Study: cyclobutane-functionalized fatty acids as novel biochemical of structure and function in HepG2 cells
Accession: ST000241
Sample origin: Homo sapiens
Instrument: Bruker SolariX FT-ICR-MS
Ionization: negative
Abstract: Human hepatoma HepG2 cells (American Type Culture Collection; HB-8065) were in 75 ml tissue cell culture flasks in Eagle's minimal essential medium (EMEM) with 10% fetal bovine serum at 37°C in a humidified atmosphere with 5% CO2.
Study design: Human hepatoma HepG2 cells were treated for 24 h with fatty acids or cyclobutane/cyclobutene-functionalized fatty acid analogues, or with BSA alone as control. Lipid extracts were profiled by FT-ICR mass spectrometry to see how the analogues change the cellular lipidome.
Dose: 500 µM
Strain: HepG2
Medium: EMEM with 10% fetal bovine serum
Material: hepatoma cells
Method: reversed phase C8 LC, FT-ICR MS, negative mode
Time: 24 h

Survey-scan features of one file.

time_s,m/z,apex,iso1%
2760,858.602,1.1e5,-
2762,649.204,7.1e4,-
2763,832.591,8.7e4,-
2763,276.875,6.8e4,-
2766,830.550,9.9e4,-
2768,649.218,1.0e5,-
2768,855.571,8.1e4,-
2769,768.536,9.6e4,-
2782,981.097,9.4e4,-
2786,830.549,1.1e5,-
2786,830.591,8.4e4,-
2786,982.099,7.7e4,-
2791,742.522,1.1e5,-
2794,826.539,8.4e4,-
2795,832.574,1.3e5,-
2795,808.578,8.6e4,-
2799,858.655,1.2e5,-
2799,855.572,8.7e4,-
2803,751.514,1.2e5,-
2807,742.522,1.3e5,-
2807,459.196,8.9e4,-
2807,740.506,6.7e4,-
2811,768.535,1.1e5,-
2811,830.549,8.5e4,-
2813,1451.926,1.1e5,-
2814,981.098,1.1e5,-
2819,878.566,8.6e4,-
2821,826.539,1.3e5,-
2828,768.537,8.6e4,-
2831,830.549,9.7e4,-
2842,766.522,6.9e4,-
2849,855.573,8.6e4,-
2851,751.515,1.0e5,-
2852,981.098,1.2e5,-
2853,742.522,8.8e4,-
2853,858.601,8.3e4,-
2857,740.507,9.2e4,-
2858,766.521,1.1e5,-
2858,826.539,9.4e4,-
2859,870.525,1.0e5,-
